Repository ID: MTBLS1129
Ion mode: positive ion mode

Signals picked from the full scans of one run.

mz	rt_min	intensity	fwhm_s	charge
364.184	2.72	6.7e3	3	-
546.291	2.72	6.6e3	3	2
457.783	2.72	6.3e3	2	2
218.151	2.72	6.1e3	6	-
486.586	2.72	5.9e3	2	-
583.700	2.72	4.9e3	1	-
511.756	2.72	4.5e3	2	-
169.045	2.72	4.5e3	26	-
524.607	2.73	9.7e3	2	3
578.802	2.73	9.3e3	2	2
553.289	2.73	4.6e3	2	-
394.878	2.73	3.5e4	2	3
622.800	2.73	1.4e4	2	2
591.802	2.73	1.3e4	2	2
737.393	2.73	5.2e3	3	2
504.584	2.73	5.0e3	1	3
491.929	2.74	1.3e4	2	3
591.810	2.74	1.2e4	2	2
407.524	2.74	8.9e3	2	3
413.885	2.74	7.4e3	2	3
478.496	2.74	7.0e3	2	-
478.237	2.74	6.4e3	2	-
386.166	2.74	6.3e3	3	-
530.312	2.74	5.4e3	2	-
400.582	2.74	2.3e4	2	3
670.844	2.74	1.8e4	2	-
460.215	2.74	1.4e4	2	3
556.297	2.74	8.8e3	2	3
600.872	2.74	6.0e3	2	2
371.135	2.75	1.7e4	2	2
538.532	2.75	1.4e4	2	-
300.195	2.75	7.3e3	3	2
447.267	2.75	7.2e3	2	-
703.313	2.75	5.8e3	2	-
390.109	2.75	5.0e3	1	-
500.311	2.75	5.0e3	1	-
415.251	2.75	2.3e4	2	-
365.866	2.75	1.6e4	2	3
599.387	2.75	1.5e4	2	-
548.292	2.75	1.4e4	2	-
538.781	2.75	1.4e4	2	2
672.347	2.75	1.1e4	2	-
405.163	2.75	7.5e3	2	-
582.316	2.75	7.3e3	3	-
548.785	2.75	6.4e3	2	-
453.208	2.75	6.3e3	2	-
461.218	2.75	5.9e3	2	-
607.238	2.75	5.5e3	2	-
343.539	2.76	3.6e4	2	3
263.138	2.76	3.3e4	2	-
418.555	2.76	2.1e4	2	3
514.802	2.76	1.6e4	2	2
627.326	2.76	1.0e4	2	1
360.236	2.76	8.7e3	3	-
566.831	2.76	7.1e3	2	-
588.263	2.76	6.4e3	3	2
441.270	2.76	5.5e3	2	2
596.983	2.76	4.7e3	3	-
525.865	2.76	2.5e4	2	-
526.070	2.76	2.0e4	2	-
657.081	2.76	1.7e4	2	2
656.830	2.76	1.2e4	2	2
526.472	2.76	6.9e3	2	-
525.668	2.77	1.8e4	2	-
343.127	2.77	1.3e4	2	-
507.935	2.77	1.1e4	3	3
381.205	2.77	8.8e3	2	2
413.685	2.77	8.2e3	2	2
456.236	2.77	7.4e3	3	-
537.293	2.77	6.4e3	4	-
788.408	2.77	5.2e3	2	-
456.484	2.77	5.0e3	2	-
715.379	2.77	5.0e3	2	-
416.201	2.78	1.7e4	2	2
544.629	2.78	1.7e4	2	3
793.439	2.78	1.2e4	2	1
536.539	2.78	1.1e4	2	2
277.802	2.78	1.1e4	2	-
356.686	2.78	1.1e4	2	-
680.359	2.78	6.8e3	2	-
381.453	2.78	6.7e3	2	-
232.924	2.78	6.6e3	3	-
425.713	2.78	6.2e3	2	-
593.324	2.78	5.2e3	3	-
442.923	2.78	3.3e4	2	3
663.883	2.78	1.6e4	2	-
664.393	2.78	1.1e4	3	2
106.085	2.78	8.7e3	2	-
511.287	2.78	6.9e3	2	2
658.342	2.79	8.1e3	3	-
455.576	2.79	6.1e3	2	3
657.829	2.79	1.2e4	3	-
706.391	2.79	7.4e3	2	-
540.548	2.79	5.9e3	2	-
596.653	2.79	5.8e3	3	-
372.674	2.79	5.7e3	2	2
487.265	2.79	5.6e3	2	-
537.282	2.79	4.6e3	2	-
347.176	2.80	1.3e4	2	3
447.602	2.80	1.0e4	2	-
245.135	2.80	5.9e3	2	-
218.148	2.80	5.6e3	4	-
451.212	2.80	5.2e3	2	3
462.254	2.80	3.1e4	2	-
250.605	2.80	8.2e3	2	-
447.930	2.80	8.2e3	2	3
670.892	2.80	6.3e3	2	-
422.734	2.80	5.9e3	2	-
423.235	2.80	5.7e3	2	-
562.310	2.80	5.3e3	2	3
316.053	2.80	4.7e3	22	-
530.756	2.81	1.5e4	2	2
292.084	2.81	1.2e4	2	1
609.820	2.81	6.1e3	2	-
330.040	2.81	6.1e3	2	-
590.958	2.81	1.1e4	2	3
398.700	2.81	7.8e3	3	-
434.730	2.81	7.4e3	2	-
774.397	2.81	6.7e3	2	-
328.652	2.81	5.9e3	3	-
680.328	2.81	5.8e3	2	-
429.726	2.82	2.1e4	3	-
429.479	2.82	2.1e4	2	2
469.258	2.82	1.9e4	2	2
443.466	2.82	1.4e4	2	2
866.954	2.82	1.2e4	2	2
443.716	2.82	1.2e4	1	-
371.156	2.82	1.0e4	3	2
585.633	2.82	7.6e3	2	3
593.309	2.82	7.5e3	3	2
406.675	2.82	6.8e3	3	2
519.783	2.82	6.0e3	3	-
771.416	2.82	4.7e3	3	-
598.282	2.82	4.5e3	2	3
521.783	2.82	2.1e4	2	2
429.733	2.82	2.1e4	2	2
579.306	2.82	1.6e4	3	-
703.369	2.82	6.6e3	2	1
772.417	2.82	6.0e3	3	-
561.321	2.83	1.2e4	2	-
300.138	2.83	5.6e3	2	-
576.625	2.83	1.4e4	2	3
511.593	2.83	7.2e3	2	3
126.989	2.83	5.2e3	23	-
583.306	2.83	4.8e3	2	2
498.947	2.84	2.3e4	2	3
459.276	2.84	1.5e4	2	1
747.906	2.84	1.1e4	2	2
682.364	2.84	6.1e3	2	2
147.034	2.84	4.8e3	8	-
451.740	2.84	1.5e4	2	-
601.989	2.84	1.4e4	2	3
451.991	2.84	1.3e4	3	-
431.998	2.84	1.2e4	3	-
585.811	2.84	1.1e4	2	2
564.335	2.84	8.0e3	2	2
452.247	2.84	7.7e3	2	-
575.326	2.84	5.8e3	2	2
307.483	2.85	2.3e4	2	2
601.982	2.85	1.4e4	3	3
376.566	2.85	8.7e3	3	-
441.270	2.85	7.0e3	2	-
376.895	2.85	5.8e3	2	-
308.480	2.85	5.5e3	3	-
447.489	2.85	4.5e3	2	-
597.986	2.85	6.1e3	2	-
645.335	2.86	6.0e3	3	2
498.236	2.86	1.4e4	2	-
565.601	2.86	7.8e3	2	-
542.250	2.86	5.5e3	3	-
566.276	2.86	4.5e3	3	2
500.192	2.87	2.8e4	2	2
961.428	2.87	2.1e4	2	1
333.798	2.87	1.8e4	2	-
481.220	2.87	1.8e4	2	2
454.243	2.87	1.4e4	2	3
478.988	2.87	1.1e4	2	2
629.847	2.87	8.1e3	2	2
937.990	2.87	6.7e3	2	2
430.564	2.87	5.5e3	3	-
450.658	2.87	4.7e3	2	-
501.604	2.87	4.5e3	2	-
454.906	2.87	4.5e3	2	-
470.250	2.87	2.4e4	2	-
537.247	2.87	1.6e4	2	-
804.363	2.87	1.4e4	2	2
479.239	2.87	1.4e4	2	-
454.238	2.87	1.3e4	2	3
322.553	2.87	1.1e4	2	-
322.354	2.87	1.0e4	2	-
531.257	2.87	9.3e3	2	3
412.175	2.87	8.4e3	2	-
638.313	2.87	8.3e3	2	-
412.426	2.87	7.4e3	2	-
823.333	2.87	6.4e3	2	2
416.227	2.87	6.2e3	2	-
815.352	2.87	4.9e3	1	2
495.242	2.87	4.8e3	2	-
406.682	2.87	4.7e3	2	-
638.980	2.87	4.5e3	3	-
